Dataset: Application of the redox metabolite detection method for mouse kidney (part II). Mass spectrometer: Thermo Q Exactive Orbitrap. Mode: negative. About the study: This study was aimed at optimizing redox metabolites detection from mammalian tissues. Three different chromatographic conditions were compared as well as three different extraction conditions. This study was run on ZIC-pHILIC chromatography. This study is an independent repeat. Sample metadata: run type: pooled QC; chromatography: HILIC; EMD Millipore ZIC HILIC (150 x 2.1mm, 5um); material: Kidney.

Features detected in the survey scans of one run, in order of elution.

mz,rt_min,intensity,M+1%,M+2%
152.012,9.88,4.9e5,-,-
287.050,9.88,3.5e5,-,-
207.956,9.88,3.0e5,-,-
250.093,9.88,2.5e5,-,-
218.067,9.88,2.5e5,-,-
95.962,9.88,2.1e5,-,-
320.988,9.88,2.1e5,-,-
171.013,9.88,2.0e5,-,-
280.036,9.88,1.9e5,-,-
123.999,9.88,1.7e5,-,-
283.105,9.88,1.5e5,-,-
392.528,9.88,1.5e5,-,-
687.128,9.88,1.1e5,-,-
154.996,9.88,1.0e5,-,-
322.983,9.88,9.4e4,-,-
248.109,9.88,9.1e4,-,-
688.125,9.88,8.9e4,-,-
569.130,9.88,8.9e4,-,-
280.067,9.88,8.5e4,-,-
402.557,9.88,8.3e4,-,-
74.994,9.88,8.1e4,-,-
560.070,9.90,2.1e5,-,-
487.111,9.90,1.3e5,-,-
88.040,9.91,8.4e5,-,-
300.049,9.91,6.5e5,10,-
290.099,9.91,6.1e5,11,-
174.089,9.91,4.2e5,-,-
132.034,9.91,2.4e5,-,-
326.026,9.91,2.2e5,-,-
269.089,9.91,2.0e5,-,-
187.988,9.91,1.9e5,-,-
343.092,9.91,1.7e5,-,-
337.079,9.91,1.6e5,-,-
390.548,9.91,1.4e5,-,-
435.545,9.91,1.4e5,30,-
171.103,9.91,1.3e5,-,-
355.052,9.91,1.1e5,-,-
158.127,9.91,1.0e5,-,-
321.358,9.91,1.0e5,-,-
200.069,9.91,9.2e4,-,-
546.100,9.91,9.2e4,-,-
427.126,9.91,8.9e4,-,-
402.987,9.91,8.8e4,-,-
362.051,9.91,8.7e4,-,-
228.064,9.91,8.0e4,-,-
354.073,9.92,6.7e5,13,1
675.073,9.92,2.5e5,-,-
229.029,9.93,2.8e5,-,-
131.083,9.93,2.5e5,-,-
248.984,9.93,1.9e5,-,-
169.062,9.93,1.5e5,-,-
503.085,9.93,1.4e5,-,-
326.111,9.93,1.2e5,-,-
272.054,9.93,1.0e5,-,-
296.021,9.93,7.9e4,-,-
218.031,9.95,4.4e5,-,-
257.126,9.95,2.9e5,-,-
371.020,9.95,2.2e5,-,-
448.029,9.95,2.0e5,-,-
578.960,9.95,2.0e5,-,-
191.010,9.95,1.9e5,-,-
374.086,9.95,1.8e5,-,-
112.987,9.95,1.2e5,-,-
526.086,9.95,8.9e4,-,-
548.029,9.95,7.8e4,-,-
331.126,9.97,1.2e5,-,-
192.988,9.98,5.6e5,-,-
401.027,9.98,4.0e5,12,-
270.932,9.98,3.7e5,11,-
466.003,9.98,3.0e5,23,16
426.955,9.98,2.4e5,-,-
598.037,9.98,2.1e5,9,-
445.052,9.98,1.7e5,-,-
116.983,9.98,1.6e5,-,-
138.020,9.98,1.5e5,-,-
365.003,9.98,1.4e5,-,-
404.990,9.98,1.0e5,-,-
386.980,9.98,1.0e5,-,-
609.087,9.98,8.9e4,-,-
537.016,9.98,8.2e4,-,-
343.125,10.00,8.5e4,-,-
176.057,10.00,3.3e5,-,-
162.041,10.00,2.4e5,-,-
290.968,10.00,2.2e5,-,-
216.135,10.00,1.9e5,-,-
439.050,10.00,1.6e5,-,-
385.016,10.00,1.5e5,-,-
334.126,10.00,1.4e5,-,-
129.014,10.00,1.2e5,-,-
620.021,10.00,1.1e5,-,-
389.031,10.00,1.0e5,-,-
145.051,10.00,9.9e4,-,-
211.001,10.04,5.5e5,-,-
116.929,10.04,4.8e5,-,-
495.043,10.04,3.6e5,24,12
290.945,10.04,3.2e5,-,-
421.039,10.04,3.2e5,12,-
228.945,10.04,2.4e5,-,-
147.024,10.04,1.9e5,-,-
212.508,10.04,1.9e5,-,-
